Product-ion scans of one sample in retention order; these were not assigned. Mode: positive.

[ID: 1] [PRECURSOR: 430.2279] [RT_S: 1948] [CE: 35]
mz               INTENSITY [%]
145.0483         4
182.9691         3
187.0167         4
205.0754         20
218.9638         5
223.1971         13
251.1253         5
267.2131         9
268.1175         18
280.7431         84
314.0046         6
315.1242         13
320.2388         6
321.1640         4
329.2913         5
330.0642         4
334.2919         4
339.0057         5
341.0923         11
347.1643         4
355.2384         4
367.0696         5
384.0336         9
385.1581         6
386.2480         4
387.3518         5
394.4701         14
399.9576         9
402.7269         5
410.8126         5
412.1522         63
412.9732         100
413.6882         4
414.9204         7
420.4553         8
421.4674         48

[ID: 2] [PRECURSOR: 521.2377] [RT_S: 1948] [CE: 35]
mz               INTENSITY [%]
191.1369         4
218.9683         11
239.9696         5
257.0895         2
258.1193         6
264.1958         21
295.0095         29
309.0932         2
313.0107         26
321.0802         5
325.9839         6
333.2587         4
339.8234         5
343.2523         11
344.4087         3
345.2932         6
351.0150         50
353.1268         4
359.2709         7
360.6696         12
361.3072         7
371.0071         100
389.0836         69
439.1570         2
446.1534         3
464.9505         17
472.5519         3
474.7364         2
475.4415         3
476.7105         3
485.2309         9
486.1829         7
492.8940         2
503.2062         48
504.2316         19
512.6100         5

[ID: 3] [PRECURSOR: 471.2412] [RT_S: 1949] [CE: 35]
mz               INTENSITY [%]
141.0134         3
145.0564         5
159.0656         8
162.8352         10
177.0061         15
272.8389         8
277.0603         1
285.0283         2
287.2922         1
291.2623         6
294.7484         23
302.9323         6
307.2140         3
308.2809         9
309.3042         8
319.2578         1
320.3743         13
321.0522         54
323.1926         2
335.8731         2
337.6543         2
339.0612         100
390.3984         2
391.6621         1
418.9281         2
424.2576         2
425.1019         3
427.3331         5
434.4730         4
435.2250         3
438.2906         2
439.3026         2
452.4068         6
453.1528         10
454.1661         2
464.4078         2

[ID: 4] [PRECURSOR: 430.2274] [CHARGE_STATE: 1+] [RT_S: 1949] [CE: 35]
mz               INTENSITY [%]
159.0036         4
188.9705         5
204.9719         11
219.1258         4
223.1176         15
230.9808         5
248.9479         6
250.0251         6
255.1347         4
267.2516         12
268.1976         7
280.3228         20
280.9651         95
282.2484         4
309.2065         5
313.6588         8
315.2762         6
320.9626         7
323.0807         4
332.1290         4
338.6769         8
341.2762         6
365.7073         7
366.7381         18
372.1923         4
384.0327         8
385.2210         7
386.3391         18
388.8511         9
394.2066         11
411.4438         33
412.3690         74
412.9933         100
414.2657         5
421.2232         55
421.9491         8

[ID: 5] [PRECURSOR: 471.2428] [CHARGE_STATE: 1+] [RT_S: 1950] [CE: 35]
mz               INTENSITY [%]
141.0457         6
145.0452         3
159.1533         9
162.9003         15
176.9943         19
181.2276         3
222.2694         2
227.1072         2
245.1416         7
273.0013         10
290.1232         6
291.1494         17
295.0058         31
302.3358         5
303.0984         3
308.3289         8
309.1239         9
320.3874         19
321.0246         62
324.1526         3
339.2213         100
347.2474         3
385.3702         2
397.1931         2
409.5013         4
424.2132         4
425.2454         6
426.5114         3
427.3217         7
434.8951         3
438.0701         3
439.1215         12
443.1001         3
452.3909         9
453.1591         20
454.2851         5

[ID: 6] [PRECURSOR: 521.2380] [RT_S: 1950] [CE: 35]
mz               INTENSITY [%]
219.0290         11
240.1606         6
258.1085         8
264.0628         24
278.1717         5
295.0191         17
310.2892         3
313.0422         19
320.9272         4
321.9221         4
334.2212         3
339.6913         3
343.0695         14
345.0745         10
351.1564         47
353.1082         5
356.7000         2
359.2551         8
361.1366         7
371.0825         100
377.0982         4
388.3513         4
389.1604         73
403.1373         2
408.6537         3
438.9637         3
445.9460         5
464.8076         16
474.8051         2
475.5024         4
477.0665         4
485.1772         9
486.2401         8
503.3072         57
504.3043         17
512.1041         3

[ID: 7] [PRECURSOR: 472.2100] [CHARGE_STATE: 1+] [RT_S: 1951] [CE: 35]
mz               INTENSITY [%]
141.1864         15
177.1695         22
177.9763         12
223.9134         9
226.8217         15
249.2991         15
263.2560         12
274.2921         13
295.1342         26
296.0837         18
308.3171         16
310.3510         23
311.1621         13
319.8417         14
320.9663         20
322.0239         48
325.3688         11
338.9693         100
340.0126         79
353.2023         11
382.4014         13
391.0280         10
410.3769         9
411.3036         11
426.3723         16
428.3977         44
429.3544         60
436.4243         18
440.1233         14
441.8878         10
445.4399         13
450.6847         15
453.2534         14
454.2382         91
455.3289         14
463.4453         20

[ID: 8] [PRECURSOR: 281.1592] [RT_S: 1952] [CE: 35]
mz               INTENSITY [%]
102.0300         2
119.9517         21
136.0080         31
162.0609         100
253.1297         1
263.1514         6
272.1681         3

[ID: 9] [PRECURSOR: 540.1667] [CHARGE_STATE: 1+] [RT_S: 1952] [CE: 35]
mz               INTENSITY [%]
176.9954         7
179.0547         3
181.1167         5
215.0114         6
215.9901         4
231.1016         3
245.1514         2
249.0389         36
274.2444         2
279.0989         3
288.1805         2
290.0332         7
303.2223         5
305.9490         11
322.2285         6
341.0904         19
362.4311         2
375.0366         5
377.2879         2
378.2049         3
393.0204         5
411.2311         5
422.3616         2
433.9635         2
435.2574         2
447.2274         2
470.2522         47
478.5095         4
488.4268         6
500.3102         2
504.0018         21
505.0234         2
506.2398         6
521.4638         3
522.1970         100
528.1099         2

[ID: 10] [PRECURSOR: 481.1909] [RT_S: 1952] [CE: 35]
mz               INTENSITY [%]
169.0609         4
215.1747         4
230.1055         7
247.8660         11
303.2751         7
304.1725         6
305.2030         6
312.2321         7
318.8076         10
320.6943         7
333.3269         14
334.3406         11
342.3856         4
349.0024         8
350.2273         6
352.3519         4
365.3549         4
377.4003         35
378.4185         16
379.2683         4
391.1470         8
394.4391         15
395.2017         100
396.2555         24
399.3383         5
421.2882         7
425.4051         7
433.2502         11
434.9737         11
437.3266         8
438.9918         4
444.4159         20
445.3094         10
463.3279         70
464.3362         6
472.1533         8

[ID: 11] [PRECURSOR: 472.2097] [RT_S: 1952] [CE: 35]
mz               INTENSITY [%]
160.2099         13
178.1748         6
245.0049         13
270.1478         12
282.2087         11
292.1180         18
295.9405         16
308.8263         10
310.1302         20
320.7960         27
321.9453         43
324.2579         11
324.9763         12
338.9819         56
340.0781         76
341.3099         10
357.3502         16
361.1392         11
382.3916         13
384.2231         12
400.3017         13
406.2381         6
408.9494         6
426.0134         14
427.2436         7
428.1933         13
429.2466         58
435.7719         11
436.4726         8
438.2350         6
440.0572         10
444.2427         6
454.1619         100
455.2538         28
460.5239         8
462.8694         30

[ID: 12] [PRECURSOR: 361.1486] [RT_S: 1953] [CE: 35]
mz               INTENSITY [%]
136.9524         1
167.0854         3
180.8238         2
198.2422         2
199.0651         12
200.1672         1
227.0450         3
265.0928         2
268.0913         10
271.0992         1
275.0972         6
289.0446         4
294.9717         1
299.1012         4
307.1748         5
314.2234         5
315.1602         3
317.1490         100
325.0006         5
332.8705         1
342.2722         6
343.1490         17
344.2670         2
352.8672         2

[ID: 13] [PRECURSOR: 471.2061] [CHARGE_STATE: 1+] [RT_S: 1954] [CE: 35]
mz               INTENSITY [%]
140.9915         2
145.0049         6
159.0105         6
162.9443         9
176.9733         13
222.0760         6
222.9526         2
245.1428         6
273.0948         7
284.8652         2
291.2161         6
294.7711         35
297.2011         2
302.9800         6
308.0916         8
309.0610         9
320.1983         10
320.8445         54
323.2546         2
324.1753         2
338.9284         100
394.8627         3
406.4460         2
408.9889         3
421.6667         2
424.4936         4
425.2865         4
426.1269         2
427.2519         7
436.3047         1
438.1900         4
439.3106         2
451.4611         1
452.2603         11
453.1977         11
463.0285         1

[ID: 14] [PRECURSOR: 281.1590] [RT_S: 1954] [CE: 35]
mz               INTENSITY [%]
102.0494         1
119.9359         21
136.0478         34
162.0134         100
240.0620         1
263.1315         4
272.3427         3

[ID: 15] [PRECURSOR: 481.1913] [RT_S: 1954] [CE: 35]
mz               INTENSITY [%]
245.1709         3
248.2646         6
274.1110         3
283.1261         3
311.9266         8
319.3027         3
320.3685         6
321.0205         3
333.2053         15
338.9749         8
349.2163         4
352.2811         3
373.2549         4
377.3017         44
378.2984         15
379.3159         3
381.3146         6
391.0162         3
395.1974         77
396.2609         34
406.3366         3
415.2490         4
427.2017         3
428.3330         7
435.2896         6
436.2872         3
437.4458         6
438.0808         8
445.3894         8
456.8645         5
462.1332         8
463.3056         100
464.1424         3
464.7863         4
468.4261         8
472.8031         5

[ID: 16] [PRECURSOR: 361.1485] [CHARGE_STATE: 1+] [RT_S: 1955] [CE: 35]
mz               INTENSITY [%]
134.9969         1
163.1866         1
167.0876         2
180.9920         2
198.2208         4
199.0311         15
200.0739         1
222.9898         1
227.1669         3
230.0157         1
265.0148         2
268.1409         9
271.1583         2
275.0601         7
277.0097         2
289.1215         2
294.9779         1
299.2370         3
301.1969         2
307.0512         9
314.1300         3
315.2303         2
317.1030         100
325.0261         5
325.9530         1
343.1702         25
344.0146         2
346.1647         1
346.9675         1

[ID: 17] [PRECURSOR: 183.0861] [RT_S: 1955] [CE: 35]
mz               INTENSITY [%]
68.9834          3
86.9639          1
98.9892          3
105.0324         1
109.0768         1
110.9398         3
123.0526         2
125.0612         1
129.0077         11
137.0450         2
141.8871         23
146.9734         57
154.9816         3
164.9508         100

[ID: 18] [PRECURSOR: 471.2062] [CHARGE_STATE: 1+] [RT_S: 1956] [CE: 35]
mz               INTENSITY [%]
141.0168         2
144.9921         4
158.9489         6
160.1231         2
162.9004         14
177.1140         12
185.0820         2
222.0536         5
223.1339         2
227.0925         2
245.1270         4
262.7385         2
273.2809         4
284.7797         1
291.0806         15
294.3088         9
295.0236         25
301.7168         1
303.0023         6
308.2148         5
309.1056         8
320.1169         9
320.8914         55
338.9656         100
341.3575         1
407.2595         2
424.3661         2
427.4102         4
434.4280         3
435.4012         2
438.1192         5
449.7563         4
452.4240         11
453.3093         13
455.0975         3
461.4983         3

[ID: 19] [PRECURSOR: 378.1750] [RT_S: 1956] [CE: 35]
mz               INTENSITY [%]
120.1247         6
127.0908         5
171.1375         4
180.7874         9
184.9737         4
198.2042         5
215.1014         10
216.1659         29
231.1544         4
245.1538         9
248.1750         5
255.0697         4
268.8934         5
274.0677         5
276.0964         5
286.2360         7
289.2130         9
294.0136         6
296.2930         10
297.2741         10
307.0206         5
314.0466         9
317.2501         5
319.0830         10
320.1500         14
324.0567         4
332.2115         27
334.2163         27
339.7444         8
342.1355         27
343.2301         4
345.2659         6
359.3146         29
360.2581         100
360.9655         33
369.2813         41

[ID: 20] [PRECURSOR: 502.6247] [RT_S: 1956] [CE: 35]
mz               INTENSITY [%]
207.0553         18
258.1786         5
269.1943         12
275.1293         8
322.7278         18
327.2952         54
335.2555         100
339.0820         31
340.1307         97
341.2415         18
355.0872         14
355.7053         5
357.1872         24
369.3694         29
370.3438         7
371.3844         14
374.8338         13
391.3433         7
392.7157         15
393.3379         4
403.2010         4
404.9445         12
414.1947         10
421.0411         34
438.2680         6
439.1310         6
444.1816         4
452.8837         9
458.4218         10
459.2005         6
466.1931         6
467.0932         8
470.4917         6
484.3464         34
485.3161         12
493.8521         7

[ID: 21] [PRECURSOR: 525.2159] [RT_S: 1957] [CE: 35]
mz               INTENSITY [%]
266.1776         2
275.3133         2
277.0591         2
281.0627         6
294.0206         2
295.2499         2
315.1602         2
319.0825         2
326.2411         2
327.2045         6
343.3317         3
345.1708         19
349.2294         100
361.2075         2
362.2963         4
363.2711         11
369.3895         3
388.3626         2
391.3226         2
392.3193         3
393.1500         5
406.2407         4
412.3758         3
450.2377         2
457.0718         2
461.0018         4
471.2294         3
479.1564         22
481.1668         4
488.4141         2
489.1562         6
499.3550         2
500.9840         3
502.3362         2
506.4962         5
507.3051         54

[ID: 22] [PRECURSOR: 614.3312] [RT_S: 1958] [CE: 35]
mz               INTENSITY [%]
251.0610         12
261.1156         20
272.0753         22
287.2391         13
288.2300         41
290.2107         25
350.8268         12
362.3015         13
391.4131         12
397.7298         22
409.2894         17
434.4366         17
452.3212         57
462.2196         30
485.2316         24
493.5107         16
495.5020         12
499.3492         27
500.3454         14
518.0516         15
528.1646         15
529.1411         33
541.5629         14
549.5646         17
551.5677         22
554.3234         17
558.7913         21
568.4332         16
569.3625         19
576.4656         44
578.0322         32
578.9875         12
579.6754         24
580.3453         71
595.0082         24
596.1279         100

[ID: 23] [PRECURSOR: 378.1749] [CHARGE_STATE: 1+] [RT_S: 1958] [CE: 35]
mz               INTENSITY [%]
110.9557         10
119.0182         6
159.0743         10
191.9261         10
201.0141         7
203.1341         5
216.1762         33
228.1724         6
230.1768         6
234.1746         6
243.2791         7
246.1808         7
248.0130         30
262.1573         7
263.1099         9
272.2117         15
282.1864         5
285.3362         7
289.3057         6
296.1696         10
296.8258         10
304.9715         12
307.2386         13
314.2960         12
318.2032         10
320.1251         20
328.8691         14
332.1751         34
334.1095         62
341.4073         10
342.2273         15
351.2091         12
360.1245         100
361.0815         90
364.4117         6
369.2123         20

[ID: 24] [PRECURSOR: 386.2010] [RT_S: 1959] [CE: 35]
mz               INTENSITY [%]
114.8522         7
133.1450         6
145.0597         4
150.1398         3
162.9789         8
178.9703         61
188.0652         6
206.0822         11
207.0146         6
223.0643         4
224.0397         13
225.1057         3
231.1310         5
236.8463         28
258.8752         18
264.9574         5
268.2939         4
282.2677         3
295.0408         100
300.7966         6
316.0853         3
322.1389         7
332.8674         9
340.2617         29
341.0248         18
342.2510         10
345.0071         8
348.2490         7
350.3647         11
351.1036         11
356.2104         7
364.7368         4
368.2420         75
369.0039         66
370.1570         6
377.2267         17

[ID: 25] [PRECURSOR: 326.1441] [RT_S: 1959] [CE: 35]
mz               INTENSITY [%]
104.9328         3
126.9771         2
213.1002         1
231.0002         22
248.8653         14
266.1317         1
268.1375         9
269.1544         35
270.2838         2
273.0252         17
280.2103         1
280.9890         1
290.1755         8
290.9079         100
308.2687         3

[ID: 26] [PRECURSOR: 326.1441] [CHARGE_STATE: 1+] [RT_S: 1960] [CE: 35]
mz               INTENSITY [%]
105.0126         3
126.9329         2
231.0134         19
249.0851         10
266.1047         2
268.1370         3
269.2120         19
270.2704         2
273.0276         15
290.8708         100
308.1681         2
309.1917         1

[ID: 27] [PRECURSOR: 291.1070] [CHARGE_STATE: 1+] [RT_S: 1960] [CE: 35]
mz               INTENSITY [%]
126.0373         6
126.9334         12
132.0478         4
132.8794         3
144.1824         3
168.7925         9
175.2016         5
178.9455         3
188.8534         6
189.9656         3
201.1425         14
204.1633         7
205.0325         11
209.0522         5
210.1511         4
216.1093         5
217.1289         7
218.8223         9
224.0400         6
224.9830         3
227.0688         6
229.0529         9
231.0162         35
243.2510         3
245.1209         15
247.1874         7
248.8506         12
257.2177         8
258.8922         8
260.0206         5
261.1685         6
262.9440         13
272.2756         25
273.1344         100
279.1846         4
281.7852         5

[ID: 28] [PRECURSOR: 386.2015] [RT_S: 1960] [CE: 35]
mz               INTENSITY [%]
115.0134         2
162.9612         4
175.1362         4
179.0980         19
224.1187         3
236.0443         3
236.7942         12
241.2390         2
242.1410         3
254.0713         6
257.7452         5
258.8673         32
259.9988         2
262.1427         3
262.9527         3
265.0373         3
272.1754         5
294.9451         100
296.1609         10
298.1466         8
310.7072         3
314.6821         8
316.2739         6
333.1000         2
338.3771         3
339.8031         5
341.1512         7
342.0778         6
351.2594         3
352.1661         18
354.1896         7
355.6754         4
368.0258         71
368.8889         72
369.7663         5
377.0488         10

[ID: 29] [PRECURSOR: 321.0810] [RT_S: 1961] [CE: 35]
mz               INTENSITY [%]
96.9343          5
108.8711         11
112.9373         3
116.0340         5
126.9350         7
144.9146         35
147.0617         4
149.0253         3
156.0294         7
158.1331         21
159.0630         7
162.8132         41
165.0604         11
177.1292         16
182.0826         5
182.9460         4
190.7923         5
195.0938         5
205.0328         10
207.2497         4
224.8162         3
236.0739         5
245.0632         6
246.9865         14
259.0405         6
261.1535         14
275.0351         18
278.2288         4
283.8425         3
285.1003         23
290.2976         8
291.0541         11
293.0920         5
303.1934         100
311.7961         11
312.6932         3

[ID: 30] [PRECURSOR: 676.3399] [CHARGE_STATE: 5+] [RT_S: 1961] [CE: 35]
mz               INTENSITY [%]
471.7111         6
508.6686         9
514.5217         12
563.4307         6
623.7615         34
624.7718         8
627.1844         83
630.8844         9
637.9888         6
642.9811         10
643.7238         9
646.7933         8
650.3255         53
653.9661         100
656.2731         8
666.5872         13
699.2669         17
727.5073         6
747.5140         9
751.5519         21
752.2316         14
755.6778         56
756.3969         35
759.7219         9
765.4164         13
779.3361         9
783.8009         13
788.1625         22
812.9139         7
819.5756         18
838.0435         7
911.4338         18
919.8922         35
920.9753         9
975.8672         7
983.8225         20

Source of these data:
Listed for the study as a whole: Petroselinum crispum, blank sample
Mass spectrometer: LTQ-FT (Thermo Fisher Scientific)
This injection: organism: Petroselinum crispum; cultivar: Paramount; tissue: shoot; treatment: cultivation shelf grown
Project: LC-MS analysis of parsley
